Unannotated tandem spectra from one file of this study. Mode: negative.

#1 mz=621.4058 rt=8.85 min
small, <25%:
134.8946 / 99.9257 / 427.3790 / 144.9233 / 621.4059 / 100.9335
large, >25%:
383.3531 / 115.9207 / 116.9284 / 384.3564

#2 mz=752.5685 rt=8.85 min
large, >25%:
752.5684

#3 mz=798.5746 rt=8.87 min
large, >25%:
798.5746

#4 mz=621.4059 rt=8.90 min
large, >25%:
621.4064 / 585.4294

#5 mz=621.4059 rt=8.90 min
large, >25%:
585.4289 / 621.4045

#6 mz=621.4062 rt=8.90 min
large, >25%:
621.4062

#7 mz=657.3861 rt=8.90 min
large, >25%:
657.3860

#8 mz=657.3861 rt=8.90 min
small, <25%:
585.4282 / 241.2176
large, >25%:
621.4042

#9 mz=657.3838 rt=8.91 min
small, <25%:
585.4252
large, >25%:
621.4028

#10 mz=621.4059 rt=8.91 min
large, >25%:
621.4148 / 585.4292

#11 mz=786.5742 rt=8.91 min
large, >25%:
786.5743

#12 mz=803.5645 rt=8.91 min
small, <25%:
383.3532 / 623.4034 / 99.9258 / 798.5743 / 144.9234 / 786.5743 / 134.8947
large, >25%:
115.9207 / 116.9285 / 621.4064

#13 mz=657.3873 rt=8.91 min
small, <25%:
585.4274
large, >25%:
621.4047

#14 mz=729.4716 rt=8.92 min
large, >25%:
729.4719

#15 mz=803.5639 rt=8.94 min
small, <25%:
803.5662
large, >25%:
61.9880

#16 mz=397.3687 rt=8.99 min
large, >25%:
397.3689

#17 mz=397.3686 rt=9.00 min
small, <25%:
351.3635
large, >25%:
397.3690

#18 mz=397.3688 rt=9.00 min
large, >25%:
397.3693 / 351.3640

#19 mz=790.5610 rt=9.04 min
large, >25%:
790.5613 / 754.5844

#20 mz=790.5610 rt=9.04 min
large, >25%:
790.5606 / 754.5832

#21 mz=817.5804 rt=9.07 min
small, <25%:
755.5879 / 99.9258
large, >25%:
800.5904 / 115.9207 / 801.5936 / 116.9285 / 754.5845 / 817.5804 / 790.5619 / 134.8947

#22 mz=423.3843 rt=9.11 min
large, >25%:
423.3841

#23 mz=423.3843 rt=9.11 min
large, >25%:
423.3846 / 377.3788

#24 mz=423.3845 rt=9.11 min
large, >25%:
423.3851 / 377.3794

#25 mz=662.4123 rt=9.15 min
small, <25%:
423.3843 / 144.9233 / 136.8916 / 116.9210 / 100.9335 / 112.9856
large, >25%:
115.9207 / 116.9284 / 134.8946 / 99.9257

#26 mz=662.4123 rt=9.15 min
large, >25%:
616.4070

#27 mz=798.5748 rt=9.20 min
small, <25%:
754.5837 / 144.9234 / 136.8916 / 411.3843 / 791.5645
large, >25%:
115.9207 / 116.9284 / 134.8946 / 99.9258 / 790.5612

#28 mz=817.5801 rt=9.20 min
large, >25%:
817.5798

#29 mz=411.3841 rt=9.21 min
large, >25%:
411.3842

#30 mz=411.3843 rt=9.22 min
large, >25%:
411.3847 / 365.3790

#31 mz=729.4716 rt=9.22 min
large, >25%:
729.4716

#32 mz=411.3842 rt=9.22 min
large, >25%:
411.3849 / 365.3788

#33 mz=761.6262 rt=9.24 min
large, >25%:
761.6264

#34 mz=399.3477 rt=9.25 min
large, >25%:
399.3477

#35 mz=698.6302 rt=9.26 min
large, >25%:
698.6301

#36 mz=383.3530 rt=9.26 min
large, >25%:
383.3533 / 337.3476

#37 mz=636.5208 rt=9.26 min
large, >25%:
636.5209

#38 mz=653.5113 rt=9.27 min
large, >25%:
653.5112

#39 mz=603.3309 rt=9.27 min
small, <25%:
255.2332 / 227.1810
large, >25%:
603.3381 / 245.1914 / 152.9962 / 279.2332

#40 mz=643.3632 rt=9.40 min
large, >25%:
639.3719 / 641.3688 / 643.3635

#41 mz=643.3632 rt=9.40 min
large, >25%:
643.3593

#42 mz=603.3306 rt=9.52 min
small, <25%:
144.9233 / 136.8916 / 112.9856 / 592.5309 / 116.9209 / 100.9335
large, >25%:
115.9207 / 116.9284 / 134.8946 / 99.9257

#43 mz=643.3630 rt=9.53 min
large, >25%:
643.3622 / 78.9589 / 279.2327

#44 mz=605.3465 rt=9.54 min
small, <25%:
144.9235 / 592.5309 / 116.9211 / 135.9710 / 112.9857 / 579.3303
large, >25%:
115.9208 / 116.9286 / 134.8947 / 99.9259

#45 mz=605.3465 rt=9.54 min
large, >25%:
605.3470 / 171.1028 / 78.9590

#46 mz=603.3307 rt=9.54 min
large, >25%:
255.2330 / 152.9958 / 279.2328

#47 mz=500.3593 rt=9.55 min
large, >25%:
454.3535

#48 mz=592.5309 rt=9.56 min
large, >25%:
592.5309

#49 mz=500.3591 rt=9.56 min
small, <25%:
134.8947 / 144.9234 / 99.9257 / 112.9856 / 116.9209 / 100.9336 / 135.9709 / 106.0410
large, >25%:
115.9207 / 116.9285

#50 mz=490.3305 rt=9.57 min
small, <25%:
144.9233 / 112.9856 / 100.9336 / 116.9209 / 150.8895
large, >25%:
115.9207 / 134.8946 / 116.9284 / 99.9257 / 136.8916

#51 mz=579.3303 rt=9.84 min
large, >25%:
579.3304

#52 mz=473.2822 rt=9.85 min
large, >25%:
473.2823

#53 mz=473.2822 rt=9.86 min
small, <25%:
457.2517
large, >25%:
473.2830 / 205.1599

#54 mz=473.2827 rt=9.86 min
small, <25%:
457.2519
large, >25%:
473.2833 / 205.1601

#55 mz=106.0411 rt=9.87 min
small, <25%:
65.0142
large, >25%:
106.0411

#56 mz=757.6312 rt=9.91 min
small, <25%:
757.6366
large, >25%:
61.9881

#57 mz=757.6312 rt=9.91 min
small, <25%:
757.6363
large, >25%:
61.9880

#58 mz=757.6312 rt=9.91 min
small, <25%:
757.6383
large, >25%:
61.9881

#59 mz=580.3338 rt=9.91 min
large, >25%:
579.3305 / 580.3339

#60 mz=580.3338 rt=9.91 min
large, >25%:
580.5317 / 580.3360
